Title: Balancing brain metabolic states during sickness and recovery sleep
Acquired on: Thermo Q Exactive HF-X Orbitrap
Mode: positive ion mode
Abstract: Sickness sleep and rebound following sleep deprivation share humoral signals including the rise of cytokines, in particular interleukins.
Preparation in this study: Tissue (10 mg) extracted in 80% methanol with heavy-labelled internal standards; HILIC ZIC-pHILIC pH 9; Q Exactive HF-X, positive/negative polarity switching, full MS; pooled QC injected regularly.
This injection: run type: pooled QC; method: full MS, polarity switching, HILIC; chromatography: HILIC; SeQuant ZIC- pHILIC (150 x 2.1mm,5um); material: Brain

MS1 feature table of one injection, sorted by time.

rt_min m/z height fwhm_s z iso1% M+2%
11.66 175.1442 1.1e6 11 1 12 -
11.66 709.9336 4.8e5 9 - - -
11.68 176.9900 1.4e6 9 - - -
11.68 173.0808 9.9e5 421 - - -
11.68 127.0753 4.3e5 19 - - -
11.68 178.1335 3.2e5 26 - - -
11.70 135.1015 2.8e6 6 - - -
11.70 132.1019 2.4e6 84 - - -
11.70 353.0026 3.0e5 8 - - -
11.73 176.9675 1.4e6 17 - - -
11.73 424.1015 3.3e5 8 - - -
11.75 104.0705 5.7e6 6 - - -
11.75 128.1069 2.5e6 20 - - -
11.75 176.9880 5.9e5 7 - - -
11.77 194.0844 4.0e6 11 - - -
11.77 176.9530 1.5e6 8 - - -
11.77 176.9911 1.2e6 6 - - -
11.77 152.0706 5.0e5 36 - - -
11.79 258.9166 4.7e5 16 - - -
11.81 321.9124 1.1e6 17 - - -
11.81 275.9430 6.4e5 16 - - -
11.81 194.0196 5.2e5 10 - - -
11.81 434.8803 3.5e5 18 - - -
11.83 176.9897 1.4e6 7 - - -
11.85 456.8495 3.7e5 22 - - -
11.85 119.0855 3.2e5 16 - - -
11.86 135.1015 3.2e6 8 - - -
11.86 122.0811 2.9e6 10 - - -
11.86 124.0968 2.7e6 22 - - -
11.86 98.9841 2.4e6 8 - - -
11.86 115.0946 6.5e5 389 - - -
11.88 194.0844 3.9e6 12 - - -
11.88 199.9871 3.3e6 81 - - -
11.88 203.1502 2.5e6 11 1 7 -
11.88 176.9519 1.4e6 20 - - -
11.88 193.9936 6.9e5 4 - - -
11.88 212.0901 5.1e5 29 - - -
11.88 352.8801 3.7e5 10 - - -
11.92 128.1069 2.5e6 12 - - -
11.92 124.0869 2.4e6 16 - - -
11.92 176.9782 5.6e5 22 - - -
11.92 406.1451 5.3e5 8 - - -
11.96 176.9739 3.3e6 4 - - -
11.96 176.9766 1.4e6 6 - - -
11.96 95.9966 4.2e5 13 - - -
11.98 176.9901 1.2e6 13 - - -
11.98 176.9505 5.2e5 4 - - -
11.98 523.9974 3.9e5 8 - - -
11.98 510.8881 3.0e5 76 - - -
11.99 341.0030 1.4e6 8 1 8 -
11.99 516.9666 5.7e5 9 - - -
11.99 334.9239 4.7e5 44 - - -
11.99 692.9305 4.2e5 8 - - -
11.99 352.9882 3.5e5 13 - - -
11.99 358.0294 3.1e5 8 - - -
12.01 194.0196 4.3e5 15 - - -
12.01 176.9545 4.1e5 4 - - -
12.01 212.1198 3.1e5 16 - - -
12.03 213.0946 3.4e5 13 - - -
12.05 104.0705 4.9e6 9 - - -
12.05 76.0756 3.0e5 12 - - -
12.09 95.9965 3.7e5 24 - - -
12.11 98.9841 2.2e6 9 - - -
12.11 238.0238 5.2e5 17 - - -
12.13 135.1015 3.1e6 25 - - -
12.13 124.0869 2.5e6 19 - - -
12.13 193.9755 4.4e5 11 - - -
12.13 164.1281 4.3e5 15 - - -
12.13 397.9202 4.0e5 72 - - -
12.14 176.9668 1.4e6 24 - - -
12.14 352.8815 3.3e5 18 - - -
12.18 176.9524 1.1e6 9 - - -
12.22 128.1069 2.5e6 47 - - -
12.22 130.0862 1.1e6 12 - - -
12.24 122.0811 2.8e6 20 - - -
12.26 86.0600 1.4e6 15 - - -
12.26 84.0807 4.0e5 10 - - -
12.28 176.9534 7.3e5 8 - - -
12.28 194.0193 3.8e5 45 - - -
12.28 352.9881 3.6e5 58 - - -
12.33 124.0968 2.3e6 50 - - -
12.33 176.9900 1.1e6 17 - - -
12.33 176.9638 4.4e5 17 - - -
12.33 176.9796 4.0e5 11 - - -
12.35 135.1015 2.6e6 4 - - -
12.35 86.0600 2.0e6 7 - - -
12.35 103.0865 7.1e5 12 - - -
12.37 193.9928 5.2e5 28 - - -
12.37 212.0893 4.4e5 17 - - -
12.37 536.8158 3.4e5 12 - - -
12.39 122.0811 2.8e6 13 - - -
12.39 401.8786 4.2e5 22 - - -
12.41 104.0705 5.3e6 16 - - -
12.41 171.1127 2.8e6 36 - - -
12.41 194.0008 9.2e5 4 - - -
12.41 100.1120 6.2e5 20 - - -
12.41 212.1009 5.0e5 121 - - -
12.41 194.0037 4.9e5 6 - - -
12.48 135.1015 2.6e6 8 - - -
12.50 212.0897 4.0e5 13 - - -
